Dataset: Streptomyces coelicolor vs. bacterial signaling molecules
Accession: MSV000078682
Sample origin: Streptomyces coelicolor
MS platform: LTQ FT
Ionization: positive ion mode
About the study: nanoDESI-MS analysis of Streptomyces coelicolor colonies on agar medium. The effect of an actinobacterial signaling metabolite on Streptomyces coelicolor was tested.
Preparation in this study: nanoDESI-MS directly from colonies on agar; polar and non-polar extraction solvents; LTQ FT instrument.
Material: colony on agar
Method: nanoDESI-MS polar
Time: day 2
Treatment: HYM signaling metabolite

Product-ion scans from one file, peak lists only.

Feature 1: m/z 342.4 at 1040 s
147.1 (95), 162.0 (516), 210.0 (90), 211.0 (131), 213.1 (74), 217.0 (307), 218.1 (75), 223.1 (97), 227.1 (148), 228.1 (85), 229.1 (86), 230.0 (74), 244.1 (204), 245.0 (84), 254.1 (111), 256.9 (768), 258.1 (155), 267.1 (135), 272.1 (116), 281.1 (80), 283.2 (76), 284.1 (84), 295.2 (89), 296.1 (125), 297.0 (210), 298.1 (128), 299.0 (133), 306.0 (96), 312.2 (87), 315.1 (153), 323.1 (475), 324.1 (984), 325.1 (999), 326.2 (330), 332.1 (97), 332.9 (276)

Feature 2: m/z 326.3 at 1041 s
138.0 (239), 168.1 (87), 174.0 (96), 193.9 (82), 207.0 (92), 239.5 (41), 265.1 (155), 279.1 (525), 281.1 (999), 283.4 (328), 284.1 (52), 296.2 (50), 297.2 (476), 307.1 (647), 308.1 (40)

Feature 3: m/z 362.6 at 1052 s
148.0 (45), 215.0 (127), 228.9 (75), 230.0 (59), 230.9 (304), 233.0 (46), 243.1 (44), 245.1 (74), 246.2 (96), 247.2 (68), 248.1 (56), 249.1 (302), 256.1 (55), 263.0 (69), 272.1 (106), 273.0 (91), 281.2 (70), 300.1 (49), 302.0 (89), 316.1 (92), 317.2 (82), 318.1 (118), 319.3 (98), 331.3 (45), 332.2 (116), 343.1 (98), 344.1 (999), 345.1 (388), 346.2 (56), 352.2 (74), 353.0 (261), 353.7 (120), 354.2 (54)

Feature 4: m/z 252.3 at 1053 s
109.9 (203), 122.0 (60), 136.0 (180), 137.9 (86), 165.9 (614), 166.9 (43), 178.0 (129), 191.0 (61), 205.1 (120), 206.0 (132), 207.1 (121), 208.0 (115), 223.0 (999), 224.1 (122), 233.1 (384), 234.1 (867), 235.0 (519), 242.1 (41), 242.9 (43)

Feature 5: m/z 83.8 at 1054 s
54.9 (799), 55.8 (999), 66.8 (770), 80.8 (172), 83.9 (106)

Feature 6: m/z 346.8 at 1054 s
185.0 (43), 203.0 (999), 316.3 (49), 328.0 (314), 329.0 (283), 336.9 (75)

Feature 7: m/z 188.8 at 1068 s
123.9 (94), 142.0 (61), 144.0 (117), 145.9 (999), 146.9 (161), 170.0 (83), 171.0 (128)

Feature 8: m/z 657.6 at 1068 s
336.1 (60), 449.3 (67), 538.3 (59), 556.3 (999), 557.3 (177), 595.3 (553), 596.3 (129), 613.3 (212), 614.3 (63), 638.3 (46), 639.3 (774), 640.3 (163)

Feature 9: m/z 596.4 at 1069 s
274.1 (721), 275.3 (57), 387.3 (999), 388.3 (231), 441.2 (65), 484.4 (75), 510.3 (76), 538.3 (72), 577.3 (45)

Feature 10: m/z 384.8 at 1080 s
203.0 (999), 204.0 (987), 229.1 (113), 366.1 (118), 367.1 (90), 375.4 (42)

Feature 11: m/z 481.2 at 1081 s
301.1 (158), 334.2 (98), 335.2 (55), 349.0 (90), 350.0 (109), 351.1 (106), 352.2 (191), 353.3 (60), 364.2 (62), 365.1 (481), 366.2 (209), 367.2 (92), 368.3 (56), 379.2 (62), 381.2 (108), 384.3 (99), 391.3 (65), 406.2 (56), 418.2 (100), 419.1 (60), 420.0 (159), 421.1 (98), 421.9 (70), 435.2 (62), 436.2 (150), 437.2 (185), 445.2 (72), 451.2 (60), 452.4 (56), 462.2 (783), 463.2 (999), 464.2 (209), 465.3 (82), 471.1 (215), 471.8 (244), 472.3 (62)

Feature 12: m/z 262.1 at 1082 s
80.8 (73), 85.9 (261), 116.0 (64), 128.9 (116), 130.0 (52), 131.9 (913), 133.1 (42), 135.9 (656), 146.9 (192), 147.9 (582), 155.0 (88), 188.9 (47), 192.1 (46), 198.0 (44), 200.0 (91), 201.0 (72), 202.0 (53), 203.1 (57), 215.1 (155), 216.0 (123), 217.0 (152), 218.2 (121), 225.0 (156), 226.0 (61), 230.9 (59), 233.0 (892), 234.0 (264), 243.0 (999), 244.0 (933), 245.1 (195), 252.2 (191), 253.1 (79)

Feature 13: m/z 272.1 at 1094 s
111.9 (84), 139.0 (41), 158.0 (70), 165.9 (160), 183.0 (44), 211.0 (209), 212.0 (209), 213.1 (61), 225.0 (171), 227.0 (66), 228.1 (171), 229.1 (276), 237.1 (53), 239.1 (62), 243.2 (42), 253.1 (999), 254.1 (658), 255.1 (240), 257.1 (48), 262.4 (81)

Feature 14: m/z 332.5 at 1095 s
129.0 (78), 169.0 (88), 175.1 (102), 185.0 (63), 195.1 (52), 196.1 (67), 201.0 (55), 203.1 (85), 205.1 (46), 211.0 (404), 212.1 (85), 213.1 (53), 214.0 (47), 232.2 (49), 235.1 (54), 240.2 (85), 241.1 (265), 242.0 (125), 243.1 (107), 269.1 (48), 271.1 (75), 272.0 (47), 285.1 (151), 286.0 (98), 287.1 (108), 288.1 (105), 289.2 (79), 295.1 (136), 296.2 (97), 301.0 (68), 302.9 (73), 313.1 (999), 314.1 (834), 315.2 (333), 322.1 (182), 322.8 (166)

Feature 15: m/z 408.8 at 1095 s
132.0 (61), 220.1 (105), 221.0 (407), 222.1 (111), 243.2 (41), 248.1 (90), 249.0 (261), 250.1 (628), 261.1 (88), 266.1 (560), 271.8 (62), 277.1 (182), 293.2 (51), 294.1 (165), 295.1 (43), 310.2 (42), 318.0 (187), 318.7 (81), 321.1 (63), 324.2 (74), 334.3 (47), 335.1 (87), 348.0 (83), 349.0 (48), 354.1 (45), 362.3 (472), 363.2 (46), 364.1 (80), 365.1 (134), 372.2 (148), 386.6 (52), 390.1 (999), 391.1 (437), 392.2 (76), 398.9 (243), 399.9 (172)

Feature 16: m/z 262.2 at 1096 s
86.1 (146), 116.0 (79), 120.0 (43), 129.0 (53), 129.9 (60), 131.9 (579), 133.0 (51), 136.0 (463), 147.0 (156), 147.9 (411), 154.9 (55), 170.9 (60), 173.1 (51), 200.1 (75), 201.0 (57), 202.1 (46), 215.0 (126), 216.0 (95), 217.1 (79), 218.1 (82), 224.9 (77), 226.0 (60), 233.1 (601), 234.1 (174), 243.1 (780), 244.1 (999), 245.0 (266), 246.0 (42), 252.0 (75), 252.8 (240), 253.6 (63)

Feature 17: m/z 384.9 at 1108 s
202.9 (941), 203.9 (999), 366.1 (112), 367.1 (134), 368.1 (45)

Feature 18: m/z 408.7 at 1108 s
132.0 (42), 220.1 (161), 221.0 (550), 222.2 (150), 227.1 (44), 228.0 (56), 248.1 (129), 249.1 (338), 250.1 (999), 261.0 (60), 266.1 (800), 277.0 (162), 294.1 (189), 295.0 (59), 308.2 (63), 318.0 (66), 318.8 (62), 324.2 (52), 334.2 (62), 335.1 (65), 348.1 (44), 354.2 (46), 362.2 (542), 364.2 (55), 365.2 (97), 372.2 (87), 373.3 (41), 389.2 (44), 390.1 (790), 391.1 (449), 392.2 (40), 398.7 (83), 399.3 (139), 400.0 (82)

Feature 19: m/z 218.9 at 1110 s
73.9 (100), 89.9 (56), 108.0 (60), 118.0 (44), 118.9 (80), 129.9 (59), 158.9 (49), 171.9 (83), 172.9 (67), 174.0 (42), 175.0 (283), 176.1 (62), 182.0 (66), 190.1 (54), 200.0 (999), 201.0 (720), 202.0 (59), 209.6 (65)

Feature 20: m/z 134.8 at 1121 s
85.9 (999), 86.9 (236), 87.9 (545), 105.8 (48), 106.9 (137), 115.8 (315), 116.9 (48), 124.8 (264), 125.4 (40)

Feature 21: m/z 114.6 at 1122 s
69.8 (571), 85.8 (999), 86.8 (112), 95.9 (81), 96.8 (220)

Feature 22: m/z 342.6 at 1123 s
130.0 (69), 147.0 (77), 161.9 (181), 195.1 (84), 210.1 (124), 211.0 (193), 217.0 (87), 223.1 (71), 227.0 (96), 228.2 (147), 229.1 (90), 244.0 (155), 245.1 (71), 254.1 (130), 257.0 (208), 258.0 (166), 259.0 (74), 267.1 (87), 272.1 (145), 281.0 (86), 283.1 (79), 284.2 (118), 285.1 (86), 295.1 (92), 296.2 (98), 297.2 (121), 298.1 (150), 299.1 (124), 314.1 (81), 315.1 (77), 323.1 (234), 324.1 (691), 325.1 (999), 326.1 (299), 332.5 (154), 333.3 (210)

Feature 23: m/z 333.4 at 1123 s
223.1 (52), 255.1 (47), 267.4 (49), 276.0 (78), 276.9 (65), 280.2 (54), 281.7 (138), 289.1 (66), 296.6 (59), 297.8 (87), 299.9 (164), 310.7 (151), 313.2 (81), 315.1 (74), 317.7 (110), 323.2 (120), 323.7 (876), 324.6 (999), 325.3 (147)

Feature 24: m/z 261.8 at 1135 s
80.8 (126), 85.9 (238), 120.0 (45), 130.0 (49), 131.9 (842), 135.9 (590), 146.9 (104), 147.9 (505), 155.0 (122), 171.1 (44), 198.0 (44), 200.1 (68), 200.9 (50), 201.9 (59), 213.0 (48), 215.1 (161), 216.0 (128), 217.0 (172), 218.0 (71), 225.0 (166), 226.1 (45), 231.0 (47), 233.0 (999), 234.1 (111), 238.0 (45), 243.0 (962), 244.1 (634), 245.1 (131), 246.9 (50), 252.0 (202), 253.1 (72)

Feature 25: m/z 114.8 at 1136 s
69.8 (481), 85.8 (999), 86.8 (58), 95.9 (45), 96.8 (145)

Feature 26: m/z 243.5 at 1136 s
128.9 (89), 146.9 (150), 197.0 (47), 198.0 (44), 225.1 (999), 226.0 (347), 227.0 (465)

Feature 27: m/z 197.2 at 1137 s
83.0 (43), 83.7 (57), 114.0 (94), 115.0 (46), 129.0 (999), 130.1 (50), 140.9 (263), 142.0 (98), 151.0 (240), 152.1 (96), 153.1 (61), 154.2 (52), 169.0 (205), 169.5 (99), 170.1 (68), 178.9 (55), 180.0 (137), 181.1 (61)

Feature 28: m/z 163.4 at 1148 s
59.9 (319), 95.0 (52), 102.0 (97), 102.9 (298), 119.9 (97), 121.0 (136), 121.9 (61), 133.9 (52), 135.0 (210), 136.0 (192), 145.0 (114), 145.9 (999), 153.8 (58), 159.9 (43)

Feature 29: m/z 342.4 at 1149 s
147.0 (143), 161.9 (220), 195.1 (97), 210.1 (239), 211.0 (160), 213.1 (83), 217.0 (461), 218.1 (80), 223.1 (84), 225.9 (71), 227.0 (124), 228.0 (145), 229.1 (145), 244.1 (197), 254.1 (120), 257.0 (996), 258.0 (163), 267.1 (75), 272.1 (128), 281.1 (101), 283.0 (119), 284.0 (111), 295.2 (132), 296.1 (154), 297.0 (206), 298.2 (118), 299.1 (152), 307.0 (73), 314.2 (82), 323.1 (748), 324.1 (978), 325.1 (999), 326.2 (343), 332.2 (201), 332.7 (167), 333.3 (134)

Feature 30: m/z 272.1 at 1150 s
111.9 (109), 158.0 (72), 166.0 (139), 201.0 (53), 211.0 (188), 212.0 (266), 213.0 (131), 224.9 (463), 226.1 (57), 227.0 (74), 228.1 (206), 229.0 (182), 237.0 (48), 239.0 (107), 253.1 (999), 254.1 (804), 255.1 (348), 257.0 (61), 262.0 (55), 262.9 (85)

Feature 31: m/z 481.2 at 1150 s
301.1 (53), 334.2 (118), 348.2 (86), 349.1 (117), 350.2 (81), 351.1 (80), 352.1 (217), 353.2 (61), 361.1 (81), 363.2 (64), 364.1 (54), 365.1 (431), 366.1 (207), 367.2 (81), 368.1 (68), 381.2 (102), 382.2 (80), 384.2 (72), 391.2 (65), 418.2 (67), 419.2 (86), 420.2 (132), 421.1 (101), 435.2 (63), 436.2 (89), 437.2 (203), 444.2 (50), 452.4 (62), 458.3 (79), 462.1 (746), 463.1 (999), 464.1 (203), 465.1 (61), 470.7 (109), 471.3 (224), 472.1 (215)

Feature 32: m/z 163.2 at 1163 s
59.8 (999), 84.9 (40), 101.9 (268), 102.8 (829), 115.8 (60), 117.9 (51), 119.9 (129), 135.0 (79), 143.9 (353), 145.0 (226), 146.0 (243)

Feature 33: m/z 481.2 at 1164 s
301.2 (349), 307.1 (76), 316.1 (84), 334.1 (152), 349.2 (93), 350.1 (207), 351.1 (80), 352.1 (207), 353.2 (90), 361.0 (77), 365.1 (614), 366.2 (241), 367.1 (96), 368.1 (97), 384.3 (90), 418.1 (121), 420.2 (85), 421.2 (113), 423.1 (98), 435.2 (70), 436.1 (165), 437.2 (194), 444.2 (85), 445.0 (71), 450.1 (94), 451.0 (110), 453.1 (66), 461.6 (73), 462.2 (936), 463.1 (999), 464.1 (317), 465.1 (117), 470.7 (212), 471.5 (383), 472.2 (82), 472.8 (84)

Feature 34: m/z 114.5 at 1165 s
69.8 (462), 72.0 (44), 85.8 (999), 86.8 (86), 95.9 (75), 96.8 (151)

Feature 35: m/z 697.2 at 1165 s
453.2 (116), 549.4 (999), 550.3 (224), 551.5 (45), 564.4 (51), 565.4 (51), 567.3 (71), 568.3 (184), 580.2 (49), 581.3 (89), 582.3 (44), 583.2 (44), 597.2 (101), 598.3 (56), 633.2 (69), 634.4 (64), 651.2 (513), 652.3 (634), 653.3 (190), 660.1 (42), 677.4 (199), 678.3 (749), 679.3 (860), 680.3 (211), 686.5 (59)

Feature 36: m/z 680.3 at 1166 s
425.3 (96), 436.4 (41), 438.2 (48), 453.3 (383), 454.2 (85), 455.3 (48), 469.9 (64), 471.3 (72), 507.4 (157), 522.5 (92), 529.7 (45), 533.3 (103), 549.4 (82), 550.3 (999), 551.4 (346), 566.4 (92), 568.4 (521), 569.2 (179), 582.6 (46), 607.5 (40), 619.3 (48), 633.2 (52), 634.4 (105), 635.3 (259), 636.4 (88), 649.1 (49), 651.3 (589), 652.4 (230), 653.6 (52), 658.4 (68), 661.2 (568), 662.3 (428), 663.3 (66), 669.9 (144)

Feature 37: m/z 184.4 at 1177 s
66.9 (44), 69.9 (77), 71.9 (41), 84.9 (46), 85.9 (230), 94.9 (43), 96.0 (99), 98.9 (128), 100.0 (89), 108.9 (167), 110.0 (224), 112.9 (45), 121.9 (41), 123.0 (46), 124.0 (51), 125.0 (75), 136.0 (68), 138.0 (318), 139.0 (166), 141.0 (65), 142.0 (69), 148.1 (69), 149.0 (117), 153.9 (155), 155.0 (261), 155.9 (394), 157.1 (172), 160.4 (73), 165.9 (999), 166.9 (493), 168.1 (43), 169.0 (43), 174.4 (163), 175.0 (103), 175.7 (80)

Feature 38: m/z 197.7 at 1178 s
69.9 (125), 71.8 (210), 81.0 (72), 84.8 (42), 94.9 (66), 112.9 (61), 123.0 (144), 124.0 (50), 137.9 (151), 141.0 (93), 150.9 (111), 152.0 (243), 154.0 (458), 154.9 (105), 162.9 (74), 168.0 (99), 169.0 (999), 170.0 (211), 179.0 (247), 180.0 (745), 180.9 (401)

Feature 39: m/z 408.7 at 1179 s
166.0 (55), 220.1 (165), 221.0 (538), 222.1 (142), 228.0 (73), 248.1 (154), 249.0 (380), 250.1 (999), 266.1 (923), 267.1 (54), 277.0 (113), 293.1 (41), 294.1 (211), 318.0 (84), 334.2 (52), 362.3 (619), 364.2 (52), 365.2 (68), 372.2 (55), 373.1 (47), 389.1 (90), 390.2 (611), 391.1 (273), 392.2 (60), 398.6 (82), 399.5 (115), 400.3 (43)

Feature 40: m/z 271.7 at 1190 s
111.9 (88), 158.0 (94), 166.0 (144), 211.1 (203), 212.0 (176), 213.0 (58), 224.9 (403), 228.1 (196), 229.1 (188), 239.0 (125), 253.1 (999), 254.1 (596), 255.1 (138), 256.9 (52), 262.3 (57)
